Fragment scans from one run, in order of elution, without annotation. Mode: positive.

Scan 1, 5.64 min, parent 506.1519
strong (>30%): 207.0655 175.0396
medium (5-30%): 409.1109 391.0989 229.0465 208.0683 147.0453 127.0368 119.0515
weak (<5%): 441.1066 355.0735 351.1074 323.0341 317.0536 295.0463 277.0389 263.0222 261.0732 245.0802 207.1264 192.0436 179.0703 176.0434 167.0728 164.0463 157.0098 148.0475 132.0238

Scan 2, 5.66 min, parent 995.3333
strong (>30%): 510.1651 509.1628 207.0652
medium (5-30%): 511.1608 409.1140 392.1049 391.0993 369.1179 208.0697 175.0390
weak (<5%): 528.1934 527.1758 518.6813 508.9188 443.0818 420.9110 411.1173 410.1125 370.1169 351.1128 303.0968 291.0901 229.0452 225.0732 209.0634 207.1197 177.0573 167.0761

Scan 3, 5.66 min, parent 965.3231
strong (>30%): 509.1624 479.1514 207.0658 177.0555
medium (5-30%): 510.1653 480.1563 409.1147 392.1072 391.0979 361.0900 178.0586
weak (<5%): 511.1649 481.1549 479.0718 478.9978 410.1135 379.0999 369.1176 351.1093 339.1077 321.1006 261.0747 209.0725 208.0680 199.0333 195.0600 175.0378 145.0275

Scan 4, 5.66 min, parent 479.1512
strong (>30%): 177.0552 145.0285
medium (5-30%): 379.1080 361.0894 178.0579 146.0344 117.0357
weak (<5%): 411.0956 380.0999 379.0851 362.0926 345.0677 339.1054 263.9677 253.0405 245.0846 241.0941 233.0829 217.0902 215.0681 201.0609 199.0391 195.0649 149.0602 127.0342 124.8891 118.0395 106.0809

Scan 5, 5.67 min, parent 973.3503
strong (>30%): 369.1172 207.0654
medium (5-30%): 370.1232 351.1103 225.0791 208.0674 175.0379 147.0454
weak (<5%): 643.2108 525.1287 507.1513 506.6649 479.1606 411.0996 398.1924 362.1629 352.1053 339.1117 321.0944 291.0861 245.0659 235.0934 193.0871 190.1503 167.0665 131.1626 119.0462 98.9326

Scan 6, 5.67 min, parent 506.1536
strong (>30%): 207.0664 175.0389
medium (5-30%): 409.1100 391.0994 370.1184 295.0499 265.9910 229.0467 208.0685 179.0719 177.0498 176.0445 147.0447 119.0486
weak (<5%): 369.1235 357.0489 351.1012 303.1095 285.0214 275.0864 263.0864 229.0899 189.0185 154.0734 145.0310 112.0515 108.0678 98.9385

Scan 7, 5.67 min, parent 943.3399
strong (>30%): 369.1169 207.0649 177.0551
medium (5-30%): 370.1195 351.1072 340.1067 339.1078 321.0969 225.0777 208.0708 195.0639 178.0594 175.0382
weak (<5%): 643.1819 513.1165 480.1517 322.0928 316.0927 261.0676 209.0722 208.9598 178.0829 168.0378 157.1046 156.1605 145.0321 127.0386 97.0295

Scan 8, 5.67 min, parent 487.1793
strong (>30%): 207.0667 175.0405
medium (5-30%): 475.1940 295.0514 294.3332 245.9828 244.0046 208.0713 193.0346 184.0145 179.0725 177.0550 176.0403 170.9996 160.0897 157.0422 148.0470 147.0454 145.0293 129.9890 120.1157 119.0499 107.0568
weak (<5%): 335.0593 305.0273 280.0269 199.0733 147.0768

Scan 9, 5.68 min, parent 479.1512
strong (>30%): 177.0549 145.0288
medium (5-30%): 361.0954 199.0358 178.0587 146.0330 117.0332
weak (<5%): 479.1511 393.0641 380.0987 379.0993 362.0870 359.1200 353.0657 339.1086 271.0213 269.0426 265.0422 251.0211 250.0069 241.0475 227.0639 225.0500 175.0837 156.0634 150.0630 149.0609 127.0378

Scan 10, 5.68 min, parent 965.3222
strong (>30%): 510.1664 509.1598 479.1534 207.0658 177.0549
medium (5-30%): 511.1616 480.1594 409.1104 392.0936 391.1004 391.0283 379.1058 370.1243 369.1126 362.0910 361.0865 351.1082 339.1101 321.0993 208.0693 195.0695 178.0591 175.0407
weak (<5%): 481.1585 373.0877 340.1071 229.0494 199.0375

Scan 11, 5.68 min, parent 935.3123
strong (>30%): 479.1512 177.0549
medium (5-30%): 481.1570 480.1557 379.0994 361.0894 339.1083
weak (<5%): 935.3256 639.1800 482.1455 433.4236 380.1026 369.2342 362.0939 340.1006 323.0517 322.1031 321.0978 303.0949 270.7723 261.0653 199.0359 195.9043 195.0639 185.0413 179.0609 178.0601 145.0281

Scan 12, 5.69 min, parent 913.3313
strong (>30%): 339.1087 177.0543
medium (5-30%): 340.1106 321.0920 195.0648 178.0587
weak (<5%): 651.9840 554.3483 353.1332 322.1061 290.2464 286.1682 255.9423 245.0813 243.0665 228.7917 219.0622 196.0730 192.8409 179.9308 179.0618 173.9662 145.0283 144.9172 139.8235 119.9456 103.0384 95.0129

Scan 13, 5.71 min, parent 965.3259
strong (>30%): 509.1607 479.1523 339.1069 321.0970 177.0545
medium (5-30%): 723.1813 600.1245 510.1665 501.1281 492.0790 480.1595 391.0955 379.0957 354.0424 341.1065 340.0953 334.0142 329.0351 323.0408 300.0090 290.9248 250.0163 247.0668 208.0703 207.0710 189.0648 145.0298 139.8988

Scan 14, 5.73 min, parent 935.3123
strong (>30%): 479.1524 177.0559
medium (5-30%): 481.1559 480.1555 379.0976 361.0891 339.1083 321.0978 178.0585
weak (<5%): 482.1549 380.1020 363.0960 362.0921 343.0809 340.1100 322.0993 303.1030 285.0825 261.0752 231.0621 199.0375 195.0671 179.0613 145.0296 141.0527 127.0398

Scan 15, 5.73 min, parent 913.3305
strong (>30%): 339.1084 177.0551
medium (5-30%): 340.1083 321.0962 178.0566 145.0298
weak (<5%): 849.4384 361.0992 359.0371 339.9771 322.1014 304.9889 291.0787 276.0675 261.0741 243.0650 209.0892 197.0621 195.0632 164.2053 145.8195 145.0514 140.9791 127.0405 120.0720 117.0315 107.0486 103.9008

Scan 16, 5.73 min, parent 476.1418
strong (>30%): 177.0550 145.0291
medium (5-30%): 379.0980 361.0939 199.0348 178.0570 149.0602 146.0316 117.0332
weak (<5%): 393.0826 339.1067 303.0926 283.0518 275.0191 251.0221 250.0202 245.9855 233.0056 232.0262 219.0099 217.0402 217.0197 215.0760 203.0620 195.0627 137.0603 135.9660 127.0375

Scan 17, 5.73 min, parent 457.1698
strong (>30%): 177.0557 145.0282
medium (5-30%): 439.2023 359.2257 347.1336 339.1187 339.0859 304.1692 233.0409 218.0971 178.0631 174.8099 162.0294 161.1339 153.2024 149.0573 146.0301 134.0378 133.1025 127.0356 119.1209 117.0336
weak (<5%): 349.0683 347.0891 175.0231 167.1411 158.0889 119.0731

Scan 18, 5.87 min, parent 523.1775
strong (>30%): 207.0661 175.0402 147.0459
medium (5-30%): 433.8883 409.1047 406.9940 391.0982 388.9927 382.9438 369.1407 342.9232 337.8377 330.9635 269.1050 264.1781 261.1107 229.0445 219.0477 208.0682 205.0883 189.0678 176.0457 170.9971 141.0478 132.0188 128.0652 127.0424 119.0509

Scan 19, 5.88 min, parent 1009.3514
strong (>30%): 511.1741 509.1660
medium (5-30%): 846.4603 784.9052 758.9224 756.1779 655.2112 615.7549 543.1382 531.1573 523.1852 521.2656 510.1676 474.6954 458.8762 457.2235 416.9151 409.1131 391.0951 369.1197 365.0458 355.1599 263.1117 227.1512 208.0748 207.0670 160.0696 147.0503

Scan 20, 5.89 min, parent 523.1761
strong (>30%): 207.0663
medium (5-30%): 409.1041 392.1017 391.1059 370.1272 351.1189 229.0444 208.0693 179.0734 175.0392 148.0464 147.0673 147.0441 127.0390 119.0509
weak (<5%): 520.1332 410.1183 403.1487 369.1238 312.9550 305.1214 292.1147 269.0365 244.0078 235.0783 199.0959 194.1008 167.0692

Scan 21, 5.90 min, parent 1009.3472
strong (>30%): 509.1604 207.0670
medium (5-30%): 853.0339 543.1306 525.1252 524.1804 523.1814 511.1797 510.1654 410.1148 409.1122 391.0997 369.1194 351.1108 327.7337 277.0741 231.0705 229.0510 206.0557 175.0309
weak (<5%): 616.1700 527.1500 509.2323 496.5759 409.1471 392.1001 390.9344 339.1193

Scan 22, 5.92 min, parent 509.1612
strong (>30%): 207.0651 175.0403
medium (5-30%): 412.1533 409.1064 406.7928 391.0974 389.1372 369.1080 331.1325 289.0664 259.0594 249.9849 247.0534 237.0901 235.0688 230.0532 229.0459 208.0665 207.8105 202.1006 178.0483 176.0424 171.0542 149.0237 136.8669 119.0480 111.0241 101.9664

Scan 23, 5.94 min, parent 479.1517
strong (>30%): 361.0878 177.0556 145.0287
medium (5-30%): 479.1532 379.0977 339.1104 199.0378 178.0573 149.0632 134.0343 117.0367
weak (<5%): 380.0981 325.1010 275.0142 268.0283 259.0518 233.0102 230.1000 200.0403 195.0694 175.0784 171.0776 161.0959 147.0236 145.0681 137.0653 124.0585 118.0415

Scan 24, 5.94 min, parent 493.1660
strong (>30%): 177.0550 145.0302
medium (5-30%): 493.1611 421.2129 393.0310 379.0986 361.0983 350.6503 339.1091 321.0984 300.9081 288.0432 266.3268 255.0483 235.0596 199.0351 195.0725 187.0506 185.0201 178.0554 177.0903 146.0285 144.8549 134.0364 133.9672 132.0598 128.0515 117.0376

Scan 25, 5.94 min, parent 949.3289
strong (>30%): 493.1689 480.1561 479.1512 379.0970 361.0902 177.0545
medium (5-30%): 641.1992 514.1280 513.1336 501.1117 495.1610 495.1246 494.1700 485.3124 481.1687 436.9194 380.1056 362.0850 343.0727 339.1054 335.0439 321.0947 307.0255 262.0309 233.0870 199.0359 178.0560 171.2104

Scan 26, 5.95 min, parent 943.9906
strong (>30%): 493.1667 479.1549 361.0930 339.1057 177.0537
medium (5-30%): 836.3849 495.1151 494.1746 418.3665 388.8784 379.0973 352.6620 340.1116 327.0849 322.0952 321.0932 309.0970 269.1111 265.0746 207.0622 196.9307 178.0572 175.0310 149.9460 145.0490 145.0247 137.0291 128.0493

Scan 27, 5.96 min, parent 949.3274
strong (>30%): 493.1654 479.1511 361.0866 177.0549
medium (5-30%): 495.1666 495.1254 494.1672 481.1554 480.1522 379.1016 362.0909 339.1064 321.0940 261.0796 199.0335 178.0601
weak (<5%): 833.2280 514.1266 513.1402 490.6674 341.1001 340.1177 293.0351 291.0901 275.0231 195.0767 145.0245 127.0391

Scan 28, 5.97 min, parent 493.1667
strong (>30%): 177.0556 145.0285
medium (5-30%): 379.1009 361.0902 275.0288 201.0973 199.0354 178.0584 149.0586 146.0314 127.0378 117.0333
weak (<5%): 380.1143 319.0753 293.0413 250.0762 241.0784 219.0651 218.0735 187.0734 162.0345 150.1873 150.0679 144.8693 143.0425 139.1559 126.9369 112.9935

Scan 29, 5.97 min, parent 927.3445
strong (>30%): 177.0551
medium (5-30%): 924.0106 923.0246 922.9792 340.1082 339.1048 321.0961 195.0645 179.0544 178.0560 145.0258
weak (<5%): 924.9916 923.8265 791.9930 790.9717 678.9786 659.8489 479.1527 381.1072 303.0815 283.1092 261.0774 230.2208 215.0655 180.0670 117.0329 102.0488 95.0730

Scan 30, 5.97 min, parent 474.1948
strong (>30%): 177.0549 145.0294
medium (5-30%): 379.1282 311.0456 308.0447 275.0259 250.0289 247.0638 238.0104 233.0084 217.9942 214.9955 213.9960 203.0024 202.2392 195.0608 179.0543 178.0589 161.1161 159.0864 153.0620 146.0329 143.0425 140.9896 134.0380 131.1351 121.1145 117.0340

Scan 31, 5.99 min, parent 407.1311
strong (>30%): 289.0754 105.0341
medium (5-30%): 407.1313 326.0847 316.0128 309.0862 308.0828 307.0826 306.9973 293.0297 267.0839 262.0403 253.0811 235.0197 234.9251 234.1905 215.0390 193.0315 179.0001 175.0081 160.9821 140.9742 127.0412 109.0302 106.0389 103.0039 100.0321 95.0845

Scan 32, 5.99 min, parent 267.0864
strong (>30%): 105.0349
medium (5-30%): 236.0057 231.0155 219.0207 201.0056 185.0605 184.9928 177.0508 170.9915 157.9986 157.8835 152.9896 146.0333 145.8553 145.0308 142.9978 139.0079 132.0139 126.0171 118.0390 117.0349 110.9757 109.0250 106.0398 105.0134 104.9889 98.9742 97.0295

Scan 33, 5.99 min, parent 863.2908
strong (>30%): 479.1481 407.1295 361.0865 177.0550
medium (5-30%): 610.2640 605.1075 537.1127 481.1569 480.1525 454.9781 416.5078 408.1330 407.0774 380.1283 363.0832 343.0760 332.1288 311.7090 290.0799 289.0695 285.0780 279.0514 269.0619 204.0573 199.0373 196.0322 195.7871 178.0602

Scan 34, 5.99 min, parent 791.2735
strong (>30%): 407.1302
medium (5-30%): 409.1324 408.1344 307.0785 289.0664 105.0333
weak (<5%): 444.1793 429.1002 423.0757 412.0598 391.9690 370.7842 350.1060 339.1184 318.2614 288.9082 269.9539 267.0897 246.0853 231.0643 201.0604 176.8471 151.8234 145.0488 141.1822 141.0514 123.0407 104.0042

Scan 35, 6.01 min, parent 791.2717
strong (>30%): 407.1320
medium (5-30%): 409.1346 408.1362 307.0776 290.0634 289.0665 105.0337
weak (<5%): 676.0565 585.0714 541.1623 441.1144 421.7439 399.8617 381.7095 308.0808 299.0844 293.0367 267.0827 249.0733 248.0533 239.2216 229.0083 177.0511 151.0740 141.0522 133.8543 127.0396 120.9503

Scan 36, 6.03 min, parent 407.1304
strong (>30%): 307.0796 105.0339
medium (5-30%): 323.0432 307.8773 288.2292 279.0685 272.9351 267.0802 253.0468 249.2336 239.8626 235.0205 234.9835 230.2874 226.0994 225.0412 211.0364 197.0133 187.0072 181.0567 177.0513 156.8826 147.0382 145.0323 127.0362 123.0478 109.1073 106.0379

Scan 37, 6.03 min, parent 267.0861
strong (>30%): 105.0351
medium (5-30%): 260.9498 223.0393 201.0157 186.9963 177.0592 170.0095 162.9835 158.9936 120.9876 117.0296 110.9793 109.0292 106.0367 105.0972 104.8668 98.9821 97.0295

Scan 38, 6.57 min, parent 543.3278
strong (>30%): 543.3271
medium (5-30%): 534.8280 509.9157 500.3344 499.3393 498.4930 481.4924 451.9822 451.4704 445.2627 431.9209 431.1105 428.9108 425.0039 414.9784 396.4784 395.4760 381.8303 375.8916 361.8257 329.8445 259.9315 257.0611 248.9005 175.1469 170.9735 134.0525 117.0296

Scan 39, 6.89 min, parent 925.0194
strong (>30%): 922.0096
medium (5-30%): 923.0079 789.9837 677.9780 565.9619 321.9323
weak (<5%): 925.0165 922.1357 876.7440 808.0035 791.0057 766.1711 591.2504 566.9691 563.9744 545.9570 543.9435 511.3822 453.9436 433.9669 433.9380 431.9749 426.1785 422.3250 254.9754 249.9222 247.9307 243.9393

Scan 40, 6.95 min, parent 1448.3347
strong (>30%): 527.3321
medium (5-30%): 1270.0018 1172.0652 1127.0511 1096.7953 1087.9413 1035.6283 944.0208 943.9733 828.0368 530.3359 529.3431 528.4537 528.3416 528.1884 528.1427 527.6077 483.3394 440.1036 438.9186 390.4302 357.7447 357.0486 350.3858 294.9342 259.1971 199.7814 167.0201

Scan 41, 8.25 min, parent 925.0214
strong (>30%): 922.0132
medium (5-30%): 923.0073 790.9872 789.9983 678.9836 677.9747 565.9524 175.9827
weak (<5%): 921.6674 920.6043 908.6564 808.0220 675.9780 658.0042 657.9511 545.9528 494.3950 481.8763 453.9453 433.9439 349.7525 342.9279 329.9884 321.9252 319.9574 299.9350 277.9687 119.0143

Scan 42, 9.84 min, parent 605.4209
strong (>30%): 605.4241
medium (5-30%): 603.1848 594.5300 581.1011 550.6938 539.6386 520.9172 517.4299 517.1401 496.7385 492.7896 487.0847 441.4861 422.4836 402.1610 363.8192 353.8698 318.8742 301.7818 287.1416 279.8864 257.8974 231.9359 226.9526 213.1112 142.9399 128.9561 103.0403

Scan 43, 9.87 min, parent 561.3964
strong (>30%): 561.3981
medium (5-30%): 554.7276 519.4333 470.1351 435.2069 385.8189 383.3678 372.1462 371.1781 367.1984 357.0371 335.8390 307.8664 290.2971 288.9253 281.2502 266.8532 226.0243 191.9877 144.0774 132.9876 128.9562 108.9472

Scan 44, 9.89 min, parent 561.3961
strong (>30%): 561.3982
medium (5-30%): 479.0714 458.4578 354.8144 316.1278 226.9559 215.0626 185.8982
weak (<5%): 530.8126 468.8588 455.3267 437.2897 436.9625 436.8320 426.7206 382.8576 347.8273 307.8735 302.8307 249.8716 232.0908 228.9331 221.9259 220.9367 210.1755 179.9174 158.9885 137.1371

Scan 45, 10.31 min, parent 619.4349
strong (>30%): 619.4369
medium (5-30%): 571.0224 537.3436 525.4882 475.0327 435.7550 404.1114 402.6883 393.2429 351.1721 347.2001 339.1662 290.9824 267.0677 250.2334 235.0716 226.9516 223.8780 207.1108 143.0924 141.0593 107.0835
weak (<5%): 580.4828 450.7091 432.2142 231.8179 193.0951 158.9633

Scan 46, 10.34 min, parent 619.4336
strong (>30%): 619.4351
medium (5-30%): 617.1519 576.3469 542.9125 541.8464 541.3832 539.3386 532.7810 505.4128 462.9857 410.0221 409.2164 404.8517 400.8451 341.8544 341.0784 312.8767 300.2039 295.1834 271.1652 266.0733 229.0052 210.1320 181.1233 179.1066 167.0714
weak (<5%): 577.7286

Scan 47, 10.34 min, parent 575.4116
strong (>30%): 575.4116
medium (5-30%): 573.3073 564.7994 554.9804 526.3826 463.3712 463.2469 455.8063 413.1473 394.4395 388.0581 385.1778 373.1487 358.2150 340.9240 293.1387 278.8984 215.9974 184.8899
weak (<5%): 570.3577 445.8376 442.7751 378.3260 193.1891 148.0969

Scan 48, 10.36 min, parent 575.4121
strong (>30%): 575.4120
medium (5-30%): 572.9928 467.2049 449.7756 391.2010 387.0785 304.9016 289.8528 226.1019 219.9023 211.1257
weak (<5%): 573.4645 554.8351 540.8693 513.3589 434.4637 421.8744 371.0449 346.8255 331.0669 298.8260 297.8772 289.2162 288.1408 267.8748 264.8702 250.9169 135.0080

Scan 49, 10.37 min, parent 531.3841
strong (>30%): 531.3876
medium (5-30%): 510.5264 467.1996 456.9373 454.9951 452.3667 444.3722 419.9797 401.1519 355.0735 327.0450 322.9547 311.2980 311.1085 291.8011 276.9276 273.0464 235.0532 231.8632 201.1592 194.9303
weak (<5%): 363.0716

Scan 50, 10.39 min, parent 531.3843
strong (>30%): 531.3828
medium (5-30%): 475.8051 377.0226 366.0663 363.0642 355.0765 283.9467 276.9012 253.9653 242.9328 235.9726 224.8378 207.9795 198.9607 159.1214
weak (<5%): 469.0954 467.2195 407.0573 372.1921 311.0418 155.9961

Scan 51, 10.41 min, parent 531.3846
strong (>30%): 531.3879
medium (5-30%): 529.4009 529.3551 529.2086 522.1038 517.2446 504.5677 467.2008 403.3636 397.1956 394.7955 387.1296 380.4195 355.0879 352.0304 321.9398 320.0606 317.0767 311.0770 270.9031 251.9079 243.8861 226.9528 224.8260 159.9585
weak (<5%): 422.4552 323.9141 198.9663

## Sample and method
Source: Psychotria gracilenta
Acquired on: impact
Preparation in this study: Plant extracts analysed at 10x, 20x or 100x dilution by LC-MS/MS on a Bruker impact QTOF.
Sample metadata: dose: 100x dilution; material: plant extract
Data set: Psychotria Plant Extracts
